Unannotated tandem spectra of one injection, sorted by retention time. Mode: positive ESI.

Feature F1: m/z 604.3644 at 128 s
strong (>30%): 263.1268 531.2737 604.3633
medium (5-30%): 74.0975 397.2032 411.1805 596.2783

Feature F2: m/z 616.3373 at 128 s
strong (>30%): 531.2744 604.3583
medium (5-30%): 86.0727 263.1261 397.2041 411.1830 596.2842 616.3459

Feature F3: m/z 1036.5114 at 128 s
strong (>30%): 531.2728 548.2982 716.5517 1036.5074
medium (5-30%): 397.2000 503.3068 604.3606

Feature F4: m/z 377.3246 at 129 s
strong (>30%): 147.0201 195.1224 313.2065 321.0291
medium (5-30%): 133.0877 165.0312 175.0125 241.0629 292.9867 331.2142

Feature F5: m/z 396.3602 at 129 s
strong (>30%): 195.1232 313.2060 331.2167 377.0942 377.3105 379.3324
medium (5-30%): 196.1259 197.1277 321.0281 396.3570

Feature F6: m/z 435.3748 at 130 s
strong (>30%): 313.2054 331.2144 379.3315 435.3763
medium (5-30%): 59.0631 195.1232 197.1279 377.0901 379.2845 396.3582

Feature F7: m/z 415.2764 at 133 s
strong (>30%): 313.2048 331.2150 415.2800
medium (5-30%): 119.0852 195.1228 295.1945 355.2177 373.2272 377.3261 394.3532

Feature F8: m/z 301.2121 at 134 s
strong (>30%): 301.2122
medium (5-30%): 274.2733 295.1956
weak (<5%): 133.0636 295.2869

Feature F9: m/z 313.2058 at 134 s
strong (>30%): 301.1396 301.2112 313.2071
medium (5-30%): 91.0557 149.0231

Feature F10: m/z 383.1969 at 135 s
strong (>30%): 355.2825 383.1995
medium (5-30%): 313.2044 331.2153
weak (<5%): 301.2106

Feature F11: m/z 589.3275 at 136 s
strong (>30%): 584.4730 589.3254
medium (5-30%): 59.0632 371.2279 553.2507
weak (<5%): 567.4460

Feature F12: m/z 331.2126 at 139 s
strong (>30%): 220.1245 235.1482 331.2121
medium (5-30%): 149.0223 205.0994 236.1198 251.1434 314.1476 317.1153 317.1898

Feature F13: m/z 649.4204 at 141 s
strong (>30%): 546.3594
medium (5-30%): 487.2800 524.3737

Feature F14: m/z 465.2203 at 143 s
strong (>30%): 342.3727
medium (5-30%): 195.1223 235.1474 301.1421 331.1483 391.3448
weak (<5%): 149.0227 220.1210

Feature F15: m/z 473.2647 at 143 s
strong (>30%): 235.1471 342.3730
medium (5-30%): 59.0632 195.1218 220.1234 223.1477 237.1688 301.1364 331.1499 473.2667

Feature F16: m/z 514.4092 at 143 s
strong (>30%): 342.3711 473.2679
medium (5-30%): 171.0277 220.1247 235.1482 237.1599 331.1446 465.2142 465.3246 473.3289

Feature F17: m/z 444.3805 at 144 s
strong (>30%): 59.0625 337.2147 337.2756 337.2996
medium (5-30%): 337.1172 337.1529 337.1943 337.2330 337.2896 377.2955

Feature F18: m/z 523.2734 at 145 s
strong (>30%): 496.4190 501.3747
medium (5-30%): 283.1754 479.3953 523.2707

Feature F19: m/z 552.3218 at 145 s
strong (>30%): 496.4177 501.3738
medium (5-30%): 283.1750 479.3908 523.2699 523.3101 552.3248
weak (<5%): 88.1133 523.3472

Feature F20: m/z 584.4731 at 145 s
strong (>30%): 219.1737 220.1765 501.3753 584.4695
medium (5-30%): 133.0852 371.2257 496.4181 552.3245 567.4430
weak (<5%): 523.2711

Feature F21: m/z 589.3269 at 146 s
strong (>30%): 584.4725 589.3275
medium (5-30%): 59.0631 219.1745 220.1779 371.2278 501.3740 584.3825
weak (<5%): 496.4204 567.4440

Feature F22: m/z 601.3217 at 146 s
strong (>30%): 589.3287
medium (5-30%): 584.3893 584.4745 589.4279

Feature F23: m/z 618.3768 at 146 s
strong (>30%): 589.3255 618.3758
medium (5-30%): 88.1129 584.3792 584.4746 589.4263 601.3271
weak (<5%): 601.4009

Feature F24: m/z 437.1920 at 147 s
strong (>30%): 437.1944
medium (5-30%): 377.1318 419.3747
weak (<5%): 59.0625 271.0777 297.0733 303.1238 313.2070 395.1189 395.1412

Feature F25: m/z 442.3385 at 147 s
strong (>30%): 437.1934
medium (5-30%): 297.0628 340.2224 377.1248 425.3114 437.3179 442.3373
weak (<5%): 271.0873 395.1445

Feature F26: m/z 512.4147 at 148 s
strong (>30%): 482.3243 493.3501
medium (5-30%): 327.2013 341.3087 433.1568 452.3982 464.3158 493.4206 512.4154
weak (<5%): 434.2808

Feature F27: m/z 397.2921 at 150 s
strong (>30%): 149.0227 397.2928
medium (5-30%): 119.0861 133.0666 167.0344 195.1232 366.2637 391.2841

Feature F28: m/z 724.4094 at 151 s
strong (>30%): 695.3606 724.4108
medium (5-30%): 88.1135 659.2886

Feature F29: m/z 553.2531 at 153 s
strong (>30%): 531.2767 553.2577
medium (5-30%): 119.0858 133.0656 263.1288 397.2031 411.1827 413.3247

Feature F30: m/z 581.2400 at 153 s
strong (>30%): 531.2759 553.2581 581.2429
medium (5-30%): 525.1787
weak (<5%): 337.0247

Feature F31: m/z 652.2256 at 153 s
strong (>30%): 531.2739 553.2578 581.2444
medium (5-30%): 337.0271 393.0865 525.1781

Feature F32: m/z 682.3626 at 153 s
strong (>30%): 581.2445 675.2644 682.3618
medium (5-30%): 531.2756 553.2597
weak (<5%): 637.3018

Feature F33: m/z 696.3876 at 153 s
strong (>30%): 59.0637 581.2455 637.3047 675.2640 682.3644
medium (5-30%): 525.1802 531.2784 553.2565
weak (<5%): 60.0659 635.2924

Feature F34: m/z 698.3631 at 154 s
strong (>30%): 582.2468 638.3089 696.3645
medium (5-30%): 526.1824 581.2424 637.3078 675.2619 682.3593 698.3728
weak (<5%): 525.1757

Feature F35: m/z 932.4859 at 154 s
strong (>30%): 582.2477 637.3064 638.3105 654.3317
medium (5-30%): 526.1862 581.2405 696.3657 698.3720 932.4792

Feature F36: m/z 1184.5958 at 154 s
strong (>30%): 531.2743 637.3067 1184.6017
medium (5-30%): 548.3011 581.2429 638.3090 654.3302
weak (<5%): 397.2018 582.2419 696.3612

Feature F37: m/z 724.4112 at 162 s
strong (>30%): 724.4104
medium (5-30%): 88.1135 695.3603

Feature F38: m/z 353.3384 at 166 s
strong (>30%): 301.1418 342.3727
medium (5-30%): 303.1478 325.3168

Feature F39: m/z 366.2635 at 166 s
strong (>30%): 88.1131 358.2973
medium (5-30%): 298.2731 301.1426 341.0971 342.3745 358.3687 366.2647
weak (<5%): 353.2652

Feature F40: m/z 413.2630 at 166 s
strong (>30%): 301.1429 358.2974 413.2684
medium (5-30%): 279.0940 298.2755 341.0958 342.3692 353.2629 358.3696 366.2644

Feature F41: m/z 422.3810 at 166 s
strong (>30%): 301.1431 319.2874 358.2971 413.2673
medium (5-30%): 151.0962 342.3748 358.3691 366.2662 405.3599 413.3254

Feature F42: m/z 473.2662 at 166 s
strong (>30%): 59.0630 319.2864 342.3772 358.2940 413.2649 413.3253 473.2651
medium (5-30%): 301.1437 358.3686 366.2657

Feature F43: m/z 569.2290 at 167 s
strong (>30%): 553.2567
medium (5-30%): 538.3832 569.2328
weak (<5%): 419.1825

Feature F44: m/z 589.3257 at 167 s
strong (>30%): 59.0634 553.2576 589.3273
medium (5-30%): 538.3882 569.2317

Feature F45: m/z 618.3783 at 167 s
strong (>30%): 553.2538 589.3260 618.3758
medium (5-30%): 88.1128 569.2308

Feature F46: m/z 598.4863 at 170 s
strong (>30%): 149.0224 391.2837 598.4890
medium (5-30%): 59.0624 133.0851 167.0350 279.1594 303.2910 320.3185 581.4671

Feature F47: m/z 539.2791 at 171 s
strong (>30%): 159.0806
medium (5-30%): 131.0861 175.0154 184.0735 231.0794 253.1226 483.1938
weak (<5%): 107.0502 144.0571

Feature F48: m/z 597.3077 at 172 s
strong (>30%): 597.3085
medium (5-30%): 59.0630 301.1405 539.2559
weak (<5%): 455.1342 483.1927 539.3834 579.2949 579.3435 579.5306

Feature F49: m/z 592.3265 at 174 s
strong (>30%): 433.1571 478.3883
medium (5-30%): 59.0631 377.0934 416.2205 433.2749 433.3322 478.3066 533.2839 575.3149

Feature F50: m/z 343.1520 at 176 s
strong (>30%): 301.1396
medium (5-30%): 149.0238 302.1469 335.1266

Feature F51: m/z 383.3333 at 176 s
strong (>30%): 301.1406
medium (5-30%): 335.1228 366.2625
weak (<5%): 59.0643 279.1020 343.3726 343.3942

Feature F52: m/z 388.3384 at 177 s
strong (>30%): 301.1398 383.3297 384.3317
medium (5-30%): 129.0549 302.1399 335.1236 353.3046 366.2740 367.2756 371.3131

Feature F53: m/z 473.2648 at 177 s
strong (>30%): 59.0630 301.1385 371.3268 383.3347
medium (5-30%): 335.1235 366.2655 367.2616 384.3065 384.3273 388.3907

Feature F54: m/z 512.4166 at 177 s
strong (>30%): 301.1413 371.3112 383.3253 473.2639
medium (5-30%): 384.3438 388.2423 388.4000 473.3289 495.4028 512.4149

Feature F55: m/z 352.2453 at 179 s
strong (>30%): 284.2961
medium (5-30%): 74.0981 149.0248 225.1495 265.1452 279.0955 337.2091 337.2701
weak (<5%): 265.2581 337.1749

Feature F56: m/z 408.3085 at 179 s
strong (>30%): 149.0217 284.2970
medium (5-30%): 195.1227 206.1555 220.1630 250.1792 337.2144 352.2483 391.3402 408.3141

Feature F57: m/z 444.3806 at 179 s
strong (>30%): 59.0629 284.2937 444.3803
medium (5-30%): 149.0242 195.1240 236.1608 250.1810 391.3438 408.3106 408.3903

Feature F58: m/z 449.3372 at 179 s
strong (>30%): 59.0624 284.2963 444.3868
medium (5-30%): 149.0228 195.1204 250.1849 371.1911 391.3554 408.3129 444.3630

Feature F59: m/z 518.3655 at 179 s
strong (>30%): 159.0641 284.2988 381.2996 444.3823
medium (5-30%): 195.1243 250.1802 408.3294 441.3212 444.4034 449.3378

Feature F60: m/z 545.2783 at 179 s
strong (>30%): 229.0029 435.1688 545.2755
medium (5-30%): 159.0656 183.0426 284.2979 379.1065 381.2987 444.3813 518.3647

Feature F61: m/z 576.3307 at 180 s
strong (>30%): 229.0010 435.1700 545.2766
medium (5-30%): 119.0861 165.0307 183.0417 379.1075 381.3030 531.2734
weak (<5%): 284.2930

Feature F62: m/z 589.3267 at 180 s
strong (>30%): 59.0635 435.1691 589.3290
medium (5-30%): 229.0040 531.2769 545.2805
weak (<5%): 183.0412 379.1052 381.2986 576.3251

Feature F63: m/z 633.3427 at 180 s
strong (>30%): 589.3280
medium (5-30%): 435.1713 545.2837

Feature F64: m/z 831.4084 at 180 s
strong (>30%): 553.2540 589.3282
medium (5-30%): 435.1725 545.2816 633.3849
weak (<5%): 301.1422

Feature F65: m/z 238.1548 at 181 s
strong (>30%): 59.0517 238.1543
medium (5-30%): 57.0751 59.0627 84.0809 115.0474 127.0850 154.1004 196.1653 196.9153

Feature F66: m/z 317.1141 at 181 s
strong (>30%): 247.2421 265.2544 283.2635
medium (5-30%): 135.1186 149.1321 167.1377 181.1620 238.1533 283.1723 317.1173

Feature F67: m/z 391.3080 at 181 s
strong (>30%): 149.0234
medium (5-30%): 167.0336 279.1580 283.2638
weak (<5%): 265.2503

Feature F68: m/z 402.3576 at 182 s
strong (>30%): 149.0239 391.2810 402.3567
medium (5-30%): 167.0360 174.1480 265.2526 269.2535 279.1590 283.2640 391.3391

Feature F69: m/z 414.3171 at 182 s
strong (>30%): 149.0218 269.2472 391.2883 402.3573
medium (5-30%): 167.0328 174.1467 265.2540 275.2620 283.2578 397.3324

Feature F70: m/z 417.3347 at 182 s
strong (>30%): 149.0231 269.2459 275.2600 391.2806 402.3538 414.2686 414.3206
medium (5-30%): 279.1584 283.2652 365.3049

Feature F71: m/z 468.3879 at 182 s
strong (>30%): 391.2876 402.3599 415.2071 417.2769
medium (5-30%): 135.0794 275.2578 283.2606 397.1964 414.2776 432.2386

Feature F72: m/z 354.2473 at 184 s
strong (>30%): 149.0212 253.2516 327.2852 327.3060 337.2229 345.3015
medium (5-30%): 150.0227 205.0837 328.0773 354.2482

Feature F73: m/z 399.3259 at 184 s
strong (>30%): 381.2995
medium (5-30%): 59.0622 327.2914 328.0927 337.2246 354.2462 359.2148 359.3781 381.2235 381.3280

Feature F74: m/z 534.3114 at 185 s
strong (>30%): 275.2558 381.2977 412.3085 412.4530
medium (5-30%): 119.0857 327.2880 359.3697 395.2942 399.2510 534.3051

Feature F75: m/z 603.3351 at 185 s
strong (>30%): 275.2591 327.2859 381.2964 395.2954 412.3155 412.4498 534.2789 534.3704
medium (5-30%): 517.2937 534.3361

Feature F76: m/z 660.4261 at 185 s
strong (>30%): 275.2643 381.2990 412.3181 412.4499 534.2875 603.3350 603.4383 603.4761
medium (5-30%): 534.3624 603.3956

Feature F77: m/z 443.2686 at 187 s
strong (>30%): 367.2815 443.2686
medium (5-30%): 309.2100 327.2203 341.2360 345.2337 359.2468 383.2470 415.2138 415.2711

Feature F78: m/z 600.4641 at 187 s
strong (>30%): 327.2202 341.2372 345.2327 367.2830 443.2668
medium (5-30%): 219.1761 220.1777 359.2434 383.2488 443.3368

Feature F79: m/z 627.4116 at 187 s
strong (>30%): 327.2238 367.2806 443.2679 600.4417
medium (5-30%): 59.0627 219.1748 220.1790 221.1811 341.2363 345.2293

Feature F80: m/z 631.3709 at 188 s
strong (>30%): 627.4403 631.3721
medium (5-30%): 59.0626 219.1732 327.2198 367.2819 443.2708 600.3953 600.4332 600.4717

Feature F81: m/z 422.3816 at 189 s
strong (>30%): 301.1404 329.2424 329.2949
medium (5-30%): 255.2582 341.2372 347.3054 359.2494 364.3217 405.3592

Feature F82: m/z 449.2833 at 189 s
strong (>30%): 59.0635 301.1417 329.2428 329.2976 347.3079 367.2802 405.3550
medium (5-30%): 341.2364 359.2572 422.3903

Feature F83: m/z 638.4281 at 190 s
strong (>30%): 602.3544 618.3286
medium (5-30%): 59.0631
weak (<5%): 597.3931

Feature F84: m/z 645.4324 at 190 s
strong (>30%): 602.3555 618.3284 638.4263
medium (5-30%): 301.1397 645.4283
weak (<5%): 597.3992 638.3085

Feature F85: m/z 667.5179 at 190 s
strong (>30%): 667.5167
medium (5-30%): 301.1401 327.2195 341.2346 602.3538 607.4927 618.3287 638.4229
weak (<5%): 345.2295 383.2464

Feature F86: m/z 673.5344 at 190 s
strong (>30%): 329.2426 667.5192 673.5317
medium (5-30%): 327.2215 341.2344 345.2321 367.2810 602.3531 607.4962 618.3320

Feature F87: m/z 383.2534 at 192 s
strong (>30%): 327.2896 341.2362 369.2883 383.2552
medium (5-30%): 323.2257 359.2461
weak (<5%): 302.1444

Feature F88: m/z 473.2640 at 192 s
strong (>30%): 413.2663 471.2563
medium (5-30%): 59.0633

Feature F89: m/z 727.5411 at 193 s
strong (>30%): 667.5190
medium (5-30%): 327.2205 341.2355 383.2479 413.2654 443.2697 471.2559 607.3829 607.4988 727.5394

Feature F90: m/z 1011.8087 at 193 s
strong (>30%): 667.5208 1011.8159
medium (5-30%): 327.2220 341.2372 383.2513 443.2681 471.2585 607.4959 727.5388

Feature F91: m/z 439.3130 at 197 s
strong (>30%): 169.0257 356.2141 422.2734
medium (5-30%): 59.0629 170.0264 338.1959 379.2102 379.2378 421.3742 422.3604

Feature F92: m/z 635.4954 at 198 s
strong (>30%): 600.4522
medium (5-30%): 219.1742 220.1767 327.1801 329.2460 415.2573 425.3275 439.3168 453.3606 635.4907

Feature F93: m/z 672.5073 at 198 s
strong (>30%): 600.4484 635.4159 635.4776 672.5108
medium (5-30%): 329.2407 399.2352 453.3625 467.3714 483.3661 637.4617

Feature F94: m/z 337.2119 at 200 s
strong (>30%): 59.0626 301.1402
medium (5-30%): 284.2956 298.3104
weak (<5%): 337.2142

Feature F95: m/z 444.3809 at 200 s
strong (>30%): 301.1407
medium (5-30%): 59.0619 284.2943 298.3111 337.2169

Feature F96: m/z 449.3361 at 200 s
strong (>30%): 59.0630 301.1396
medium (5-30%): 284.2965 449.3391

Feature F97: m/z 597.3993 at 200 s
strong (>30%): 301.1413 449.3366
medium (5-30%): 219.1738 579.2903 579.3259 597.3991

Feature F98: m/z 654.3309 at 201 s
strong (>30%): 637.3221
medium (5-30%): 581.2723

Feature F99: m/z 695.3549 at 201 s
strong (>30%): 637.3237 659.3079
medium (5-30%): 59.0630 581.2755 654.3458
weak (<5%): 580.5392

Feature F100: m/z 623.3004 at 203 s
strong (>30%): 478.3901 623.2982
medium (5-30%): 59.0628 385.3312
weak (<5%): 403.3434

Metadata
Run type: pooled QC
Project: Metabolomics Workbench ST000682 - GNPS - Retinal tissue knockout to study efflux of cholesterol (AGCA1/G1 double KO - TY and LysM cre) - part II
Repository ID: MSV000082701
